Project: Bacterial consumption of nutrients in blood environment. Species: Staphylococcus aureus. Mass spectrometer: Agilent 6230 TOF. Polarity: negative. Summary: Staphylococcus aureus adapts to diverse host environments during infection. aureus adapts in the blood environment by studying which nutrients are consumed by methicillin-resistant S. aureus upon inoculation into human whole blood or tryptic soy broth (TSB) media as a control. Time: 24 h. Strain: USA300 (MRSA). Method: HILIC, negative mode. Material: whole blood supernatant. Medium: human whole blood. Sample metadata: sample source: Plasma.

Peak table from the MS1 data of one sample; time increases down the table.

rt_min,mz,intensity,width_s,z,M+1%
2.59,772.223,1.4e4,9,-,-
2.59,114.934,9.4e3,23,-,-
2.59,1053.878,8.5e3,112,-,-
2.59,753.237,8.3e3,19,-,-
2.59,553.228,7.8e3,10,-,-
2.59,750.355,7.1e3,17,-,-
2.59,788.761,6.1e3,11,-,-
2.61,635.167,1.1e4,15,-,-
2.61,334.070,8.6e3,24,-,-
2.61,508.205,8.0e3,14,-,-
2.61,553.102,7.6e3,4,-,-
2.61,612.289,6.4e3,17,-,-
2.62,476.275,2.2e4,9,-,-
2.62,521.201,1.8e4,8,-,-
2.62,770.209,9.3e3,10,-,-
2.62,254.056,8.7e3,6,-,-
2.62,890.162,7.4e3,7,-,-
2.62,672.233,7.0e3,9,-,-
2.62,440.186,6.9e3,14,-,-
2.62,219.964,6.2e3,8,-,-
2.64,792.189,6.0e3,7,-,-
2.66,452.276,3.1e4,10,1,28
2.66,746.208,1.4e4,10,-,-
2.66,648.232,1.1e4,10,-,-
2.66,537.078,1.1e4,21,-,-
2.66,866.167,1.0e4,11,-,-
2.66,622.241,9.2e3,9,-,-
2.66,986.119,6.9e3,8,-,-
2.66,733.145,6.8e3,11,-,-
2.66,125.928,6.5e3,62,-,-
2.66,220.952,6.5e3,21,-,-
2.66,744.769,6.2e3,27,-,-
2.66,1084.104,6.1e3,7,-,-
2.67,133.947,2.5e4,10,-,-
2.67,511.940,1.7e4,16,-,-
2.67,681.322,1.1e4,15,-,-
2.67,631.897,1.0e4,19,-,-
2.67,768.189,9.0e3,10,-,-
2.67,719.207,6.7e3,11,-,-
2.67,524.271,6.4e3,18,-,-
2.69,523.247,1.7e4,17,-,-
2.69,1037.991,8.3e3,16,-,-
2.71,621.229,3.0e4,13,-,-
2.71,401.126,1.3e4,13,-,-
2.71,197.027,1.3e4,23,-,-
2.71,667.308,1.2e4,12,-,-
2.71,413.963,1.2e4,18,-,-
2.71,839.164,1.0e4,13,-,-
2.71,552.141,1.0e4,15,-,-
2.71,671.040,8.3e3,12,-,-
2.72,142.927,1.7e4,84,-,-
2.72,502.157,1.2e4,15,-,-
2.72,296.018,8.9e3,14,-,-
2.72,573.063,8.9e3,11,-,-
2.72,729.872,8.1e3,19,-,-
2.74,493.178,1.5e4,16,-,-
2.74,653.292,7.5e3,14,-,-
2.74,437.056,6.1e3,6,-,-
2.77,212.016,1.6e4,21,-,-
2.77,766.750,9.1e3,43,-,-
2.77,282.978,8.7e3,9,-,-
2.77,339.073,6.8e3,10,-,-
2.77,166.995,6.3e3,11,-,-
2.79,205.027,6.9e3,9,-,-
2.79,251.059,6.5e3,12,-,-
2.81,451.152,8.0e3,4,-,-
2.81,378.240,7.1e3,10,-,-
2.82,198.026,1.5e4,14,-,-
2.82,307.011,1.3e4,7,-,-
2.84,554.821,2.8e4,33,-,-
2.84,336.886,2.7e4,55,-,-
2.84,750.775,2.6e4,43,-,-
2.84,198.024,1.6e4,10,-,-
2.84,352.963,1.4e4,11,-,-
2.84,548.815,1.2e4,48,-,-
2.84,570.811,8.6e3,35,-,-
2.84,581.832,7.0e3,15,-,-
2.84,641.810,6.6e3,13,-,-
2.86,461.215,1.0e4,13,-,-
2.87,447.205,1.1e4,12,-,-
2.87,668.780,1.1e4,29,-,-
2.87,870.734,9.9e3,37,-,-
2.87,166.990,6.6e3,6,-,-
2.87,667.310,6.5e3,19,-,-
2.89,450.841,8.6e3,57,-,-
2.89,333.052,7.4e3,14,-,-
2.89,788.749,7.3e3,20,-,-
2.91,690.780,9.2e3,20,-,-
2.91,592.808,7.1e3,13,-,-
2.91,758.487,6.0e3,28,-,-
2.91,181.947,6.0e3,20,-,-
2.91,240.932,6.0e3,12,-,-
2.92,234.026,2.0e4,10,-,-
2.92,439.169,1.2e4,22,-,-
2.92,1037.990,9.2e3,11,-,-
2.92,265.036,6.8e3,7,-,-
2.92,533.212,6.6e3,16,-,-
2.94,456.845,1.9e4,53,-,-
2.94,674.781,1.8e4,31,-,-
2.94,772.756,1.4e4,28,-,-
2.94,515.161,1.2e4,25,-,-
2.94,521.217,8.9e3,4,-,-
2.94,220.957,8.0e3,18,-,-
2.96,63.992,2.4e4,118,-,-
2.96,174.951,1.1e4,10,-,-
2.96,690.771,8.4e3,10,-,-
2.96,301.926,6.7e3,21,-,-
2.96,203.965,6.1e3,11,-,-
2.97,256.916,1.4e4,56,-,-
2.99,264.943,1.2e4,31,-,-
2.99,213.924,8.7e3,29,-,-
2.99,451.182,7.1e3,12,-,-
2.99,213.957,6.4e3,19,-,-
2.99,291.041,5.9e3,5,-,-
3.01,439.086,1.8e4,18,-,-
3.01,252.908,1.8e4,81,-,-
3.01,576.804,1.5e4,52,-,-
3.01,469.140,1.3e4,41,1,34
3.01,537.066,1.1e4,18,-,-
3.01,294.907,1.1e4,8,-,-
3.01,222.957,1.0e4,9,-,-
3.01,502.152,9.9e3,21,-,-
3.01,507.248,9.7e3,13,-,-
3.01,307.010,9.6e3,6,-,-
3.01,499.156,8.9e3,35,-,-
3.01,158.952,8.0e3,8,-,-
3.01,794.740,7.9e3,28,-,-
3.01,653.291,6.9e3,15,-,-
3.01,592.792,6.8e3,12,-,-
3.01,472.822,6.3e3,35,-,-
3.01,279.034,6.3e3,8,-,-
3.01,657.023,6.1e3,30,-,-
3.02,173.008,1.6e4,43,-,-
3.02,483.154,1.2e4,31,-,-
3.02,316.015,7.5e3,18,-,-
3.02,521.225,7.4e3,11,-,-
3.02,72.943,6.3e3,74,-,-
3.02,190.027,6.2e3,23,-,-
3.04,696.764,9.0e3,31,-,-
3.04,352.882,7.9e3,20,-,-
3.04,187.011,6.4e3,5,-,-
3.04,431.207,5.9e3,37,-,-
3.06,377.085,2.1e4,18,1,22
3.06,394.845,1.2e4,71,-,-
3.06,219.051,1.1e4,51,-,-
3.06,493.240,1.1e4,12,-,-
3.06,141.923,9.8e3,141,-,-
3.06,240.938,6.6e3,16,-,-
3.06,161.041,6.0e3,23,-,-
3.07,195.810,3.0e4,52,-,-
3.07,133.949,2.4e4,65,-,-
3.07,482.131,9.5e3,14,-,-
3.07,570.800,8.2e3,20,-,-
3.07,211.951,7.6e3,8,-,-
3.07,404.104,6.1e3,17,-,-
3.07,151.873,6.0e3,31,-,-
3.09,1056.928,1.3e4,55,-,-
3.09,110.994,9.3e3,12,-,-
3.09,198.020,8.0e3,7,-,-
3.09,218.964,7.8e3,17,-,-
3.09,387.106,6.6e3,7,-,-
3.11,217.044,1.5e4,17,-,-
3.11,201.037,8.5e3,15,-,-
3.11,997.639,7.7e3,36,1,71
3.11,183.018,7.7e3,20,-,-
3.11,265.036,7.2e3,16,-,-
3.11,223.039,6.9e3,25,-,-
3.12,253.008,1.3e4,6,-,-
3.12,232.935,1.2e4,28,-,-
3.12,173.043,1.1e4,12,-,-
3.12,514.803,1.1e4,59,-,-
3.12,254.975,1.0e4,5,-,-
3.12,1013.660,7.3e3,40,-,-
3.12,690.761,6.9e3,8,-,-
3.12,177.035,6.7e3,9,-,-
3.12,529.110,6.4e3,80,-,-
3.14,107.992,1.8e4,112,-,-
3.14,157.862,1.1e4,72,-,-
3.14,543.126,6.5e3,36,-,-
3.16,195.042,1.6e4,38,-,-
3.16,176.842,1.2e4,118,-,-
3.16,111.868,8.9e3,11,-,-
3.16,222.952,7.1e3,6,-,-
3.16,237.074,7.0e3,10,-,-
3.16,243.028,6.1e3,7,-,-
3.17,819.073,1.7e4,15,-,-
3.17,272.916,1.6e4,23,-,-
3.17,841.055,1.2e4,17,-,-
3.17,154.868,1.1e4,53,-,-
3.17,939.030,9.8e3,18,-,-
3.17,161.002,9.0e3,30,-,-
3.17,156.865,7.7e3,54,-,-
3.17,161.038,7.3e3,22,-,-
3.17,174.977,7.0e3,8,-,-
3.17,779.053,7.0e3,14,-,-
3.17,420.126,6.3e3,11,-,-
3.17,208.021,6.1e3,34,-,-
3.19,721.096,1.8e4,17,-,-
3.19,659.096,1.1e4,18,-,-
3.19,137.964,9.6e3,33,-,-
